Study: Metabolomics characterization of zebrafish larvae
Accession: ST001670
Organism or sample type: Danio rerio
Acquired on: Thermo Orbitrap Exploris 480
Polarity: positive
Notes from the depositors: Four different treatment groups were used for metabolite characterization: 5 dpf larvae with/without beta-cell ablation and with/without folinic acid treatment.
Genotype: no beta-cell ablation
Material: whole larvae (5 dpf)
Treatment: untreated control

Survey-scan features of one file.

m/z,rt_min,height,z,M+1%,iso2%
384.220,1.94,2.0e5,1,21,-
382.205,1.94,1.9e5,1,20,-
378.172,1.96,1.0e5,1,24,-
322.205,1.98,6.7e5,1,16,-
336.221,1.98,6.0e5,1,16,-
346.205,1.98,5.3e5,1,17,-
348.221,1.98,3.1e5,-,-,-
224.092,1.98,2.3e5,-,-,-
867.517,1.98,2.3e5,1,53,19
412.252,1.98,2.2e5,1,22,-
270.106,1.98,1.5e5,-,-,-
524.305,1.98,1.5e5,-,-,-
394.168,1.98,1.2e5,1,21,-
452.247,1.98,1.1e5,-,-,-
420.278,1.98,1.1e5,-,-,-
812.571,1.98,1.0e5,1,64,-
368.153,1.98,9.6e4,-,-,-
418.299,1.98,9.5e4,-,-,-
325.201,1.98,9.1e4,-,-,-
373.215,1.98,9.0e4,-,-,-
342.192,1.98,8.8e4,-,-,-
788.656,1.98,8.8e4,-,-,-
434.293,1.98,8.7e4,-,-,-
436.309,1.98,8.3e4,-,-,-
708.614,1.98,8.1e4,1,40,-
330.173,1.99,7.3e5,1,18,-
308.189,1.99,6.0e5,1,13,-
306.173,1.99,5.0e5,1,17,-
788.573,1.99,3.7e5,1,46,16
434.236,1.99,3.0e5,1,29,-
351.076,1.99,3.0e5,1,16,-
454.226,1.99,2.6e5,1,43,-
492.311,1.99,2.5e5,1,35,-
426.231,1.99,2.4e5,1,23,-
814.586,1.99,2.3e5,1,47,-
406.262,1.99,1.8e5,1,25,-
318.173,1.99,1.8e5,1,20,-
392.247,1.99,1.7e5,1,17,-
849.507,1.99,1.7e5,1,63,21
390.268,1.99,1.5e5,-,-,-
328.158,1.99,1.5e5,-,-,-
454.262,1.99,1.2e5,-,-,-
337.143,1.99,1.2e5,-,-,-
428.247,1.99,1.2e5,1,25,-
342.137,1.99,1.0e5,-,-,-
344.153,1.99,9.7e4,-,-,-
663.454,1.99,9.3e4,-,-,-
682.541,1.99,9.0e4,-,-,-
889.499,1.99,7.9e4,1,61,-
271.119,1.99,7.8e4,-,-,-
456.242,2.00,4.1e5,1,26,-
408.221,2.00,2.3e5,1,25,-
304.158,2.00,1.7e5,-,-,-
330.137,2.01,1.0e5,-,-,-
363.159,2.01,8.7e4,-,-,-
532.331,2.01,8.3e4,1,34,-
124.087,2.02,5.3e5,-,-,-
85.076,2.02,4.9e5,-,-,-
98.071,2.02,4.3e5,-,-,-
294.173,2.02,2.9e5,1,13,-
292.158,2.02,2.3e5,1,13,-
454.389,2.02,2.0e5,1,28,-
401.342,2.02,1.9e5,1,28,-
358.186,2.02,1.5e5,1,30,-
400.215,2.02,1.1e5,-,-,-
408.277,2.02,9.1e4,-,-,-
282.137,2.03,3.2e5,1,12,-
165.091,2.03,3.0e5,1,11,-
462.174,2.03,2.5e5,1,29,-
378.231,2.03,2.4e5,1,19,-
376.216,2.03,2.1e5,1,27,-
364.215,2.03,2.1e5,1,19,-
302.142,2.03,1.6e5,-,-,-
381.170,2.03,1.5e5,1,28,-
394.262,2.03,9.2e4,-,-,-
424.215,2.03,8.6e4,-,-,-
590.388,2.03,8.5e4,-,-,-
398.198,2.03,8.4e4,-,-,-
816.642,2.03,8.1e4,-,-,-
591.395,2.03,7.4e4,-,-,-
278.142,2.05,2.5e5,-,-,-
428.210,2.05,1.9e5,1,20,-
318.137,2.05,1.7e5,-,-,-
376.252,2.05,1.6e5,1,20,-
316.121,2.05,1.2e5,-,-,-
470.257,2.05,1.1e5,-,-,-
344.262,2.05,9.2e4,-,-,-
290.142,2.05,7.9e4,-,-,-
330.246,2.06,2.9e5,1,17,-
233.190,2.06,8.3e4,-,-,-
314.106,2.06,8.1e4,-,-,-
259.169,2.06,7.8e4,-,-,-
380.247,2.07,1.7e5,1,17,-
85.076,2.08,5.1e5,-,-,-
124.087,2.08,3.1e5,-,-,-
466.176,2.08,2.8e5,1,18,-
172.072,2.08,2.7e5,-,-,-
98.071,2.08,2.3e5,-,-,-
376.143,2.08,2.2e5,1,19,-
449.149,2.08,1.8e5,1,19,-
274.011,2.08,8.3e4,-,-,-
169.043,2.08,7.4e4,-,-,-
520.331,2.08,7.2e4,-,-,-
436.379,2.09,7.1e5,1,29,5
383.331,2.09,3.1e5,1,27,-
276.126,2.09,3.0e5,1,17,-
249.000,2.09,2.9e5,-,-,-
348.184,2.09,2.1e5,1,18,-
280.158,2.09,1.9e5,1,13,18
354.173,2.09,1.7e5,-,-,-
388.143,2.09,1.3e5,-,-,-
304.121,2.09,1.0e5,-,-,-
402.158,2.10,1.3e5,-,-,-
372.184,2.10,1.0e5,-,-,-
346.168,2.12,2.3e5,1,21,-
374.200,2.12,1.9e5,1,19,-
253.086,2.12,1.8e5,1,18,-
444.242,2.12,1.8e5,1,24,-
415.321,2.12,9.9e4,-,-,-
528.273,2.12,9.4e4,1,32,-
466.120,2.12,8.4e4,-,-,-
349.224,2.12,7.2e4,-,-,-
451.165,2.13,5.5e5,1,22,-
548.325,2.13,2.4e5,-,-,-
264.126,2.13,1.7e5,-,-,-
366.231,2.13,1.6e5,-,-,-
362.200,2.13,1.5e5,1,18,-
334.169,2.13,1.4e5,-,-,-
468.191,2.13,1.2e5,-,-,-
476.231,2.13,1.1e5,1,32,-
816.600,2.13,1.0e5,1,50,-
430.262,2.13,9.4e4,-,-,-
225.091,2.13,8.9e4,-,-,-
266.142,2.13,8.7e4,-,-,-
288.199,2.13,8.6e4,-,-,-
810.503,2.13,8.4e4,1,63,-
446.179,2.13,7.5e4,1,30,-
322.168,2.14,2.9e5,1,15,-
284.122,2.16,6.7e5,-,-,-
350.200,2.16,4.8e5,1,16,-
392.186,2.16,2.6e5,1,31,-
352.215,2.16,2.4e5,1,17,-
384.149,2.16,2.2e5,1,31,-
312.217,2.16,2.1e5,1,18,-
252.127,2.16,1.4e5,-,-,-
253.122,2.16,1.3e5,-,-,-
274.184,2.16,1.1e5,-,-,-
397.141,2.16,1.1e5,-,-,-
299.258,2.16,7.8e4,-,-,-
250.111,2.18,2.1e5,-,-,-
340.194,2.18,1.1e5,-,-,-
370.145,2.18,9.8e4,-,-,-
375.159,2.18,8.5e4,-,-,-
260.168,2.19,5.3e5,1,13,-
610.432,2.19,1.8e5,1,42,-
381.146,2.19,1.2e5,-,-,-
350.163,2.19,7.5e4,-,-,-
295.190,2.20,6.5e5,1,20,-
430.380,2.20,5.9e5,1,37,8
306.173,2.20,5.6e5,1,15,-
320.189,2.20,5.2e5,1,12,-
277.180,2.20,5.0e5,-,-,-
624.447,2.20,4.8e5,1,40,-
429.373,2.20,4.6e5,-,-,-
336.184,2.20,4.6e5,1,16,-
341.154,2.20,4.2e5,-,-,-
320.153,2.20,3.7e5,1,12,-
299.162,2.20,2.6e5,-,-,-
499.353,2.20,2.5e5,1,33,-
338.200,2.20,2.1e5,-,-,-
426.195,2.20,2.0e5,1,19,-
277.216,2.20,1.8e5,-,-,-
272.222,2.20,1.6e5,-,-,-
330.136,2.20,1.2e5,-,-,-
360.274,2.20,1.2e5,-,-,-
323.143,2.20,1.2e5,-,-,-
596.416,2.20,1.1e5,-,-,-
327.253,2.20,1.1e5,-,-,-
271.227,2.20,1.0e5,-,-,-
325.237,2.20,1.0e5,-,-,-
324.184,2.20,9.7e4,-,-,-
346.132,2.20,9.7e4,-,-,-
309.243,2.20,9.3e4,-,-,-
323.161,2.20,8.2e4,-,-,-
414.285,2.20,8.1e4,-,-,-
323.258,2.20,7.9e4,-,-,-
344.152,2.20,7.8e4,-,-,-
606.413,2.20,7.5e4,-,-,-
329.215,2.20,7.4e4,-,-,-
335.220,2.21,1.9e5,1,23,-
344.280,2.21,1.2e5,-,-,-
358.295,2.21,1.1e5,-,-,-
349.199,2.21,9.2e4,-,-,-
236.165,2.21,9.0e4,-,-,-
309.206,2.23,7.6e5,1,16,-
326.196,2.23,6.7e5,1,23,-
313.237,2.23,6.0e5,1,21,-
328.212,2.23,4.7e5,-,-,-
574.315,2.23,2.4e5,1,37,-
318.174,2.23,2.2e5,-,-,-
